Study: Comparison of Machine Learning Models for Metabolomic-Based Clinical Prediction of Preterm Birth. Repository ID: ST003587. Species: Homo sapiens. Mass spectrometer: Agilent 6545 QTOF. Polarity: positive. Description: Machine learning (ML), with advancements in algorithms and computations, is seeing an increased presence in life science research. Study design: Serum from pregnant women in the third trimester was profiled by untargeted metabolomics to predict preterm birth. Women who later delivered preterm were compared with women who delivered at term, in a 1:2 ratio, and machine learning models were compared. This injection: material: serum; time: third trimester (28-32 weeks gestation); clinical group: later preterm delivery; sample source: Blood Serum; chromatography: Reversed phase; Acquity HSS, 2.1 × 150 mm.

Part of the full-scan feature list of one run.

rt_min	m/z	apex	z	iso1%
5.91	208.102	6.7e2	-	-
5.93	156.138	1.3e3	-	-
5.93	355.126	2.2e3	1	17
5.93	251.125	1.6e3	-	-
5.93	301.117	7.1e2	-	-
5.94	179.105	1.6e3	-	-
5.94	273.167	1.8e3	-	-
5.94	625.375	1.7e3	1	29
5.95	374.214	2.3e3	-	-
5.95	229.140	1.6e3	-	-
5.95	279.156	1.2e3	-	-
5.95	233.078	4.2e3	1	11
5.95	551.301	6.6e2	-	-
5.96	325.160	7.3e2	-	-
5.96	152.016	8.6e2	-	-
5.96	289.140	8.5e2	-	-
5.98	283.114	5.4e2	-	-
5.98	195.099	1.7e3	-	-
5.99	287.182	3.0e3	1	14
5.99	209.079	1.2e3	-	-
5.99	139.112	9.3e2	-	-
5.99	157.122	5.3e2	-	-
5.99	333.144	3.3e3	1	17
6.00	144.138	2.2e3	-	-
6.00	224.127	9.9e2	-	-
6.01	240.099	6.0e2	-	-
6.02	346.195	8.5e2	-	-
6.02	343.172	5.6e2	-	-
6.03	669.401	9.5e2	1	30
6.04	295.151	1.2e3	-	-
6.04	280.018	1.5e3	-	-
6.04	302.000	6.6e2	-	-
6.05	149.024	9.6e2	-	-
6.05	181.122	6.7e2	-	-
6.05	219.099	8.7e2	-	-
6.06	295.189	9.6e2	-	-
6.06	128.564	5.9e2	-	-
6.08	198.149	9.0e2	-	-
6.08	108.052	6.3e2	-	-
6.08	261.104	1.2e3	-	-
6.08	177.148	1.1e3	-	-
6.09	163.568	1.9e3	2	22
6.09	247.153	2.1e3	1	14
6.09	291.117	2.0e3	-	-
6.09	309.130	1.3e3	-	-
6.09	143.054	1.0e3	-	-
6.09	368.209	9.8e2	-	-
6.11	251.125	1.4e3	-	-
6.11	317.192	1.3e3	-	-
6.11	315.156	8.0e2	-	-
6.11	172.133	7.1e2	-	-
6.12	239.162	2.9e3	1	14
6.13	283.151	4.0e3	1	12
6.13	239.089	3.4e3	-	-
6.14	192.099	1.3e3	-	-
6.14	390.221	8.7e2	-	-
6.14	255.120	8.3e2	-	-
6.14	124.111	5.4e2	-	-
6.14	178.086	8.1e2	-	-
6.14	265.104	5.8e2	-	-
6.15	202.099	2.3e3	-	-
6.15	225.110	1.9e3	-	-
6.16	224.081	7.8e2	-	-
6.16	185.117	7.6e2	-	-
6.16	247.092	6.4e2	-	-
6.16	141.554	1.0e3	-	-
6.16	241.074	6.2e2	-	-
6.16	182.117	5.9e2	-	-
6.17	315.177	2.1e3	-	-
6.17	339.177	5.8e2	-	-
6.18	412.234	6.5e2	-	-
6.19	285.095	2.7e3	-	-
6.19	552.342	1.1e3	-	-
6.19	125.096	8.8e2	-	-
6.19	296.147	7.0e2	-	-
6.19	343.171	6.6e2	-	-
6.19	227.059	9.1e2	-	-
6.19	347.159	7.4e2	-	-
6.19	171.101	6.6e2	-	-
6.20	211.094	3.7e3	1	10
6.20	233.076	1.7e3	-	-
6.20	134.547	1.3e3	-	-
6.20	303.119	2.5e3	1	16
6.21	264.156	5.7e2	-	-
6.22	265.140	1.8e3	-	-
6.23	238.107	6.4e2	-	-
6.23	477.265	5.6e2	-	-
6.23	700.389	5.4e2	-	-
6.24	361.218	7.2e2	-	-
6.25	357.188	3.8e3	1	16
6.25	302.232	1.2e3	-	-
6.25	236.129	7.8e2	-	-
6.25	241.141	2.7e3	1	12
6.26	595.365	4.0e3	1	23
6.26	305.135	1.6e3	-	-
6.26	177.007	6.2e2	-	-
6.26	180.048	1.3e3	-	-
6.27	183.149	1.5e3	-	-
6.27	521.291	7.9e2	-	-
6.28	341.192	6.3e2	-	-
6.28	197.079	1.4e3	-	-
6.28	231.099	5.4e2	-	-
6.29	233.114	2.3e3	-	-
6.29	359.203	1.1e3	-	-
6.30	225.146	1.4e3	-	-
6.31	639.391	2.6e3	-	-
6.31	249.109	1.7e3	-	-
6.31	267.120	4.1e3	1	11
6.32	255.120	2.2e3	-	-
6.32	311.182	8.1e2	-	-
6.32	227.126	6.5e2	-	-
6.32	291.120	6.0e2	-	-
6.32	105.033	9.1e2	-	-
6.32	304.028	5.9e2	-	-
6.33	640.394	7.6e2	-	-
6.33	323.145	6.0e2	-	-
6.33	223.094	1.1e3	-	-
6.33	302.031	9.1e2	-	-
6.34	261.109	2.5e3	1	15
6.35	326.982	6.5e2	-	-
6.35	353.203	1.5e3	2	32
6.35	363.215	8.4e2	-	-
6.35	565.318	6.6e2	-	-
6.35	405.244	5.3e2	-	-
6.36	177.090	6.0e2	-	-
6.36	235.130	3.3e3	-	-
6.36	117.070	6.3e2	-	-
6.37	683.417	1.4e3	-	-
6.38	209.115	4.1e3	1	10
6.38	299.146	3.2e3	1	14
6.38	208.075	6.4e2	-	-
6.39	252.157	6.4e2	-	-
6.40	235.094	2.5e3	1	12
6.40	375.718	6.2e2	-	-
6.40	190.086	5.8e2	-	-
6.40	609.343	5.4e2	-	-
6.40	157.078	9.2e2	-	-
6.40	197.114	8.7e2	-	-
6.40	403.229	7.6e2	-	-
6.40	242.114	5.8e2	-	-
6.41	222.146	2.6e3	-	-
6.41	132.004	1.6e3	-	-
6.43	252.123	2.1e3	-	-
6.43	255.193	2.1e3	1	15
6.43	375.216	1.6e3	-	-
6.43	285.130	7.5e2	-	-
6.44	134.096	2.9e3	-	-
6.44	337.161	2.6e3	1	16
6.44	122.097	1.5e3	-	-
6.44	279.156	1.3e3	-	-
6.44	265.104	7.2e2	-	-
6.44	299.182	6.1e2	-	-
6.45	293.135	2.3e3	1	15
6.45	397.229	1.5e3	2	41
6.45	144.138	1.4e3	-	-
6.45	727.443	6.9e2	-	-
6.45	243.157	1.9e3	-	-
6.45	293.195	1.1e3	-	-
6.46	329.156	9.0e2	-	-
6.46	771.469	5.3e2	-	-
6.46	245.131	1.7e3	-	-
6.47	297.166	6.1e2	-	-
6.48	279.120	1.1e3	-	-
6.48	246.242	1.7e3	1	19
6.49	241.104	9.7e2	-	-
6.50	433.275	2.0e3	1	19
6.50	419.242	1.3e3	2	47
6.50	241.177	1.1e3	-	-
6.52	271.151	7.1e2	-	-
6.52	238.177	2.7e3	-	-
6.52	214.143	1.3e3	-	-
6.52	339.177	1.0e3	-	-
6.52	124.551	8.1e2	-	-
6.52	478.305	5.6e2	-	-
6.53	302.031	2.4e3	-	-
6.53	304.028	1.5e3	-	-
6.53	159.117	6.9e2	-	-
6.53	314.232	5.8e2	-	-
6.54	477.302	2.9e3	-	-
6.54	441.255	1.1e3	2	43
6.54	219.174	1.9e3	-	-
6.54	107.085	1.1e3	-	-
6.55	287.182	1.2e3	-	-
6.56	277.140	1.0e3	-	-
6.56	347.229	7.0e2	-	-
6.56	193.120	2.5e3	-	-
6.56	297.130	7.6e2	-	-
6.57	432.255	3.1e3	-	-
6.57	291.119	5.7e2	-	-
6.57	521.328	3.8e3	-	-
6.57	294.167	1.8e3	-	-
6.57	463.269	7.8e2	2	44
6.58	122.096	1.5e3	-	-
6.59	121.088	2.5e3	-	-
6.59	219.099	1.3e3	-	-
6.59	263.125	2.5e3	1	13
6.59	522.331	8.1e2	-	-
6.61	144.138	2.6e3	-	-
6.61	241.141	8.8e2	-	-
6.61	208.133	1.3e3	-	-
6.62	387.234	2.7e3	-	-
6.62	261.169	2.5e3	1	18
6.62	170.576	1.8e3	-	-
6.62	299.116	8.7e2	-	-
6.62	150.062	8.6e2	-	-
6.62	243.159	2.6e3	1	16
6.62	305.133	1.9e3	-	-
6.63	565.354	4.1e3	-	-
6.63	485.281	5.2e2	2	64
6.63	156.139	5.8e2	-	-
6.64	331.208	2.4e3	1	17
6.64	214.144	2.2e3	-	-
6.64	566.357	9.5e2	-	-
6.64	285.130	6.4e2	-	-
6.65	609.381	3.6e3	1	25
6.67	131.002	6.6e2	-	-
6.68	401.167	3.2e3	1	18
6.68	109.101	2.1e3	-	-
6.68	142.563	1.4e3	-	-
6.68	227.125	1.6e3	-	-
6.68	289.096	9.2e2	-	-
6.68	247.130	9.0e2	-	-
6.68	311.145	6.5e2	-	-
6.69	257.136	7.7e2	-	-
6.69	331.151	9.1e2	-	-
6.70	170.154	8.2e2	-	-
6.71	653.407	3.1e3	1	26
6.71	285.166	2.7e3	1	13
6.72	698.436	6.7e2	-	-
6.72	248.128	7.2e2	-	-
6.72	119.086	5.5e2	-	-
6.73	375.234	2.0e3	1	17
6.73	271.115	2.2e3	1	17
6.73	240.076	6.6e2	-	-
6.74	327.177	1.9e3	-	-
6.74	360.211	1.7e3	2	34
6.74	697.433	1.7e3	-	-
6.74	265.177	1.2e3	-	-
6.74	295.151	1.8e3	-	-
6.74	238.143	8.7e2	-	-
6.75	301.161	1.2e3	-	-
6.75	253.177	9.2e2	-	-
6.75	208.133	7.8e2	-	-
6.75	356.278	5.8e2	-	-
6.76	309.166	9.9e2	-	-
6.77	382.224	2.2e3	2	41
6.77	148.562	1.1e3	-	-
6.77	199.132	8.2e2	-	-
6.77	253.140	1.6e3	-	-
6.77	261.108	1.1e3	-	-
6.77	741.458	9.9e2	1	39
6.78	177.089	1.3e3	-	-
6.78	297.130	9.7e2	-	-
6.78	239.125	6.4e2	-	-
6.78	255.090	6.0e2	-	-
6.78	404.237	2.5e3	1	14
6.79	237.109	2.2e3	-	-
6.79	193.120	1.6e3	-	-
6.79	257.171	1.6e3	-	-
6.79	419.260	1.1e3	-	-
6.79	226.973	9.3e2	-	-
6.79	329.192	2.4e3	1	16
6.79	61.007	9.9e2	-	-
6.79	785.485	5.3e2	-	-
6.80	404.738	9.7e2	-	-
6.80	356.218	8.2e2	-	-
6.80	112.059	5.8e2	-	-
6.81	123.081	8.6e2	-	-
6.81	173.164	5.5e2	-	-
6.82	178.122	5.5e2	-	-
6.83	210.146	3.4e3	1	10
6.83	188.165	1.2e3	-	-
6.83	217.082	7.0e2	-	-
6.83	231.099	6.8e2	-	-
6.83	339.177	6.4e2	-	-
6.83	183.101	9.5e2	-	-
6.83	345.187	8.3e2	-	-
6.84	426.250	2.1e3	2	41
6.85	68.993	1.5e3	-	-
6.85	463.286	8.0e2	-	-
6.85	448.264	1.9e3	2	38
6.85	585.269	5.8e2	-	-
6.86	81.521	9.5e2	-	-
6.86	219.174	1.9e3	1	16
6.86	269.172	6.6e2	-	-
6.86	336.252	5.5e2	-	-
6.87	101.950	1.7e3	-	-
6.87	129.070	6.2e2	-	-
6.87	229.119	5.5e2	-	-
6.88	171.117	5.9e2	-	-
6.88	327.177	3.9e3	1	12
6.88	347.159	5.4e2	-	-
6.89	315.177	3.5e3	1	15
6.89	470.277	1.3e3	2	42
6.89	389.214	9.2e2	-	-
6.89	308.184	5.3e2	-	-
6.89	264.159	1.1e3	-	-
6.89	492.289	9.5e2	2	47
6.90	373.218	1.2e3	-	-
6.90	295.187	5.5e2	-	-
6.91	259.054	1.3e3	-	-
6.91	146.565	5.6e2	-	-
6.91	326.052	8.7e2	-	-
6.91	514.303	6.7e2	-	-
6.91	447.271	6.6e2	-	-
6.92	271.151	2.4e3	1	12
6.92	282.101	1.8e3	-	-
6.92	112.036	1.8e3	-	-
6.92	202.121	8.4e2	-	-
6.92	332.069	8.0e2	-	-
6.92	304.070	7.9e2	-	-
6.92	149.541	6.4e2	-	-
6.92	91.055	5.4e2	-	-
6.92	289.140	5.3e2	-	-
6.93	132.550	3.5e3	-	-
6.93	203.129	3.1e3	1	12
6.93	153.092	2.4e3	-	-
6.93	230.175	1.9e3	1	20
6.93	465.177	1.4e3	-	-
6.93	287.080	1.4e3	-	-
6.93	471.194	1.4e3	-	-
6.93	107.086	1.3e3	-	-
6.93	298.073	1.0e3	-	-
6.93	458.159	1.0e3	-	-
6.93	310.087	7.1e2	-	-
6.93	459.165	6.9e2	-	-
6.93	274.050	6.7e2	-	-
6.93	645.314	6.0e2	-	-
6.93	459.232	5.9e2	-	-
6.93	300.074	5.3e2	-	-
6.93	142.057	2.2e3	-	-
6.93	302.044	1.4e3	-	-
6.93	135.081	1.2e3	-	-
6.93	162.069	7.7e2	-	-
6.93	97.101	7.1e2	-	-
6.93	355.172	6.9e2	-	-
6.93	137.097	6.4e2	-	-
6.93	411.227	5.4e2	-	-
6.94	249.146	2.2e3	-	-
6.94	226.181	1.8e3	-	-
6.94	212.020	1.6e3	-	-
6.94	244.191	1.5e3	-	-
6.94	309.062	5.8e2	-	-
6.94	337.161	5.5e2	-	-
6.95	223.096	1.4e3	-	-
6.95	167.066	8.8e2	-	-
6.95	281.136	7.0e2	-	-
6.95	241.120	2.3e3	1	14
6.96	158.154	1.1e3	-	-
6.96	279.039	1.2e3	-	-
6.96	423.199	9.5e2	-	-
6.96	417.245	8.5e2	-	-
6.96	461.271	7.3e2	-	-
6.96	433.240	6.9e2	-	-
6.96	323.146	5.6e2	-	-
6.97	91.007	5.4e2	-	-
6.98	355.208	7.2e2	-	-
6.98	256.130	1.1e3	-	-
6.99	193.120	8.3e2	-	-
6.99	313.161	2.1e3	1	17
7.00	265.104	1.9e3	-	-
7.00	195.099	6.2e2	-	-
7.01	169.086	7.5e2	-	-
7.02	237.109	1.4e3	-	-
7.02	209.151	1.9e3	-	-
7.02	253.141	1.8e3	-	-
7.02	283.151	1.4e3	-	-
7.03	151.148	7.7e2	-	-
7.04	186.149	1.2e3	-	-
7.04	249.109	6.5e2	-	-
7.04	259.130	5.3e2	-	-
7.06	186.956	7.6e2	-	-
7.06	233.114	2.5e3	1	12
7.06	89.507	2.4e3	-	-
7.06	313.197	1.1e3	-	-
7.07	236.162	1.5e3	-	-
7.07	292.152	1.2e3	-	-
7.08	292.190	8.4e2	-	-
7.09	579.370	1.9e3	1	26
7.09	291.120	7.5e2	-	-
7.10	535.344	1.5e3	1	26
7.10	253.104	1.3e3	-	-
7.10	251.125	1.0e3	-	-
7.11	219.099	1.6e3	-	-
7.11	285.203	9.2e2	-	-
7.12	667.422	2.4e3	-	-
7.12	623.396	1.9e3	1	33
7.12	311.182	1.1e3	-	-
7.12	251.161	1.1e3	-	-
7.12	166.076	7.1e2	-	-
7.12	585.269	5.6e2	-	-
7.13	253.177	3.0e3	1	16
7.13	491.315	1.3e3	1	27
7.13	279.120	8.3e2	-	-
7.13	153.127	6.2e2	-	-
7.14	668.425	7.5e2	-	-
7.14	255.156	7.2e2	-	-
7.14	490.297	3.2e3	-	-
7.14	389.232	2.2e3	2	37
7.14	263.125	1.9e3	-	-
